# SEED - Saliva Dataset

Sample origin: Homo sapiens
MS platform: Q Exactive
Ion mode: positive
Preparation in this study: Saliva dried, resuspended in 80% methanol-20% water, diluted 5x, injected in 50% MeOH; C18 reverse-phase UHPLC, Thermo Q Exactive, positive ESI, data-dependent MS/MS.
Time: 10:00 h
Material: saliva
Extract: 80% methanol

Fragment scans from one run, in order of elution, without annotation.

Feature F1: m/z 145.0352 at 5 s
56.9653: 4; 84.9598: 100; 97.0076: 6; 99.0440: 7; 102.9702: 27; 120.9808: 16; 121.9662: 5; 122.0192: 74

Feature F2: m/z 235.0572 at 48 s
65.9744: 4; 105.9343: 5; 113.9636: 100; 131.9743: 49; 179.1052: 6; 188.9243: 8; 193.9299: 12; 208.0143: 8; 211.0302: 7; 211.9424: 16
224.0688: 6; 235.0579: 22

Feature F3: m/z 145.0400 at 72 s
56.9652: 6; 81.0701: 6; 84.9598: 100; 97.0076: 7; 99.0441: 5; 102.9703: 28; 120.9808: 14; 121.9663: 4; 122.0192: 91

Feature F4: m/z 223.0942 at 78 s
113.9638: 10; 131.9731: 6; 132.0829: 6; 132.9585: 11; 137.9640: 7; 141.9587: 8; 155.9748: 92; 156.9828: 30; 159.9694: 18; 174.9933: 9
177.9565: 49; 199.9973: 24; 200.9722: 64; 223.0936: 100

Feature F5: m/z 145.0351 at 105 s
56.9652: 6; 84.9598: 100; 97.0077: 8; 99.0441: 6; 102.9702: 26; 120.9808: 15; 122.0192: 91

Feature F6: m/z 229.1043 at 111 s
70.0655: 13; 100.9155: 3; 229.1046: 100

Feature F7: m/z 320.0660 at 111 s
84.9598: 100; 102.9702: 24; 120.9806: 5; 297.0510: 56; 315.0605: 18

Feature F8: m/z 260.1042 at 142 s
119.0855: 100; 162.1278: 5

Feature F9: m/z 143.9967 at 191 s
56.9652: 13; 70.0128: 7; 79.0180: 62; 84.9598: 100; 88.0232: 43; 97.0075: 6; 102.9702: 27; 120.0237: 9; 120.9808: 15; 121.9662: 6
122.0192: 47

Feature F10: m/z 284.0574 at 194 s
187.0055: 5; 225.0207: 10; 243.0313: 10; 261.0417: 100; 279.0519: 5

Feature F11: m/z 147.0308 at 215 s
64.9275: 4; 69.0337: 5; 83.0493: 5; 84.9599: 12; 88.9527: 13; 97.0075: 5; 122.0192: 16; 123.0226: 4; 123.9644: 43; 124.0149: 100
142.0255: 12

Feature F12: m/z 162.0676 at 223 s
80.9450: 11; 84.9597: 100; 102.9702: 23; 105.0333: 9; 116.9661: 32; 120.9807: 11; 134.0123: 8; 138.0338: 20; 138.9859: 8; 139.9821: 72
140.0297: 53; 143.9967: 8

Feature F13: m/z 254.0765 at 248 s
125.0182: 4; 133.0647: 81; 231.0613: 42; 236.0669: 9; 254.0767: 100

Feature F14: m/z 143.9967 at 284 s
56.9653: 15; 62.9295: 7; 70.0129: 12; 79.0181: 100; 84.9598: 33; 88.0232: 73; 102.9703: 8; 120.9809: 4; 121.9662: 43; 122.0192: 21

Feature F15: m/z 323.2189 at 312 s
59.0496: 12; 59.0701: 5; 64.0592: 6; 95.0653: 6; 95.0858: 8; 103.0753: 13; 136.1248: 7; 140.0360: 7; 147.1012: 8; 267.0960: 8
305.2068: 8; 323.2190: 100

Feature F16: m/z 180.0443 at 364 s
56.9653: 100; 97.9914: 39; 111.9683: 34; 113.9637: 9; 116.0019: 40; 116.9719: 40; 129.9790: 24; 131.9740: 8; 134.0129: 15; 139.9877: 16
155.9748: 9; 157.9734: 6

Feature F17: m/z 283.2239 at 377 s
57.0704: 6; 69.0703: 10; 71.0860: 7; 83.0857: 6; 85.0804: 5; 85.1014: 6; 110.9897: 4; 185.7984: 5; 190.9359: 6; 235.8330: 5
242.2843: 12; 260.2242: 5; 266.1404: 5; 283.2242: 100

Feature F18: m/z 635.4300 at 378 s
61.0766: 5; 142.0859: 11; 154.0863: 26; 635.4354: 100

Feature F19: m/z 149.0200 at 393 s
67.9353: 31; 86.0064: 9; 94.9724: 5; 105.0336: 79; 107.0605: 7; 121.0283: 21; 122.0190: 10; 124.9681: 6; 126.9716: 38; 140.0302: 6
140.9510: 23; 144.9829: 11; 146.9750: 6; 149.0234: 100

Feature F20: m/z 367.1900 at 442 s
116.9723: 45; 116.9844: 23; 131.0000: 20; 145.0159: 26; 158.9950: 38; 173.0105: 52; 174.9898: 56; 177.0057: 45; 181.0521: 20; 187.0261: 18
189.0056: 61; 303.1456: 100; 321.1573: 82; 339.1684: 26

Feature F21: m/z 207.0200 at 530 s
115.9640: 100; 116.9721: 6; 124.0870: 4; 133.9745: 44; 148.0869: 5; 156.9908: 7; 165.1135: 12; 165.9914: 8; 184.0013: 12

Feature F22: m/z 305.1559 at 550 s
53.9692: 4; 90.9766: 38; 228.8745: 6; 305.1575: 100

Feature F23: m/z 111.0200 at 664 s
69.0452: 17; 70.0655: 100; 88.0043: 68; 97.0096: 22

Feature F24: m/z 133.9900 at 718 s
84.9597: 5; 89.0019: 31; 90.0007: 100; 91.0004: 27; 98.0072: 20; 99.0059: 75; 100.0057: 20; 101.0110: 15; 102.0099: 5; 108.0112: 5
117.9594: 11; 119.9572: 20; 121.9565: 6; 121.9661: 7

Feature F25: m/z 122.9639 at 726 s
56.9652: 32; 70.0128: 18; 79.0180: 100; 88.0231: 36

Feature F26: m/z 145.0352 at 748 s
56.9652: 4; 62.9294: 7; 84.9598: 100; 97.0076: 6; 99.0440: 6; 102.9702: 27; 103.9555: 5; 116.9720: 6; 118.9674: 6; 120.9808: 14
121.9661: 47; 122.0192: 65
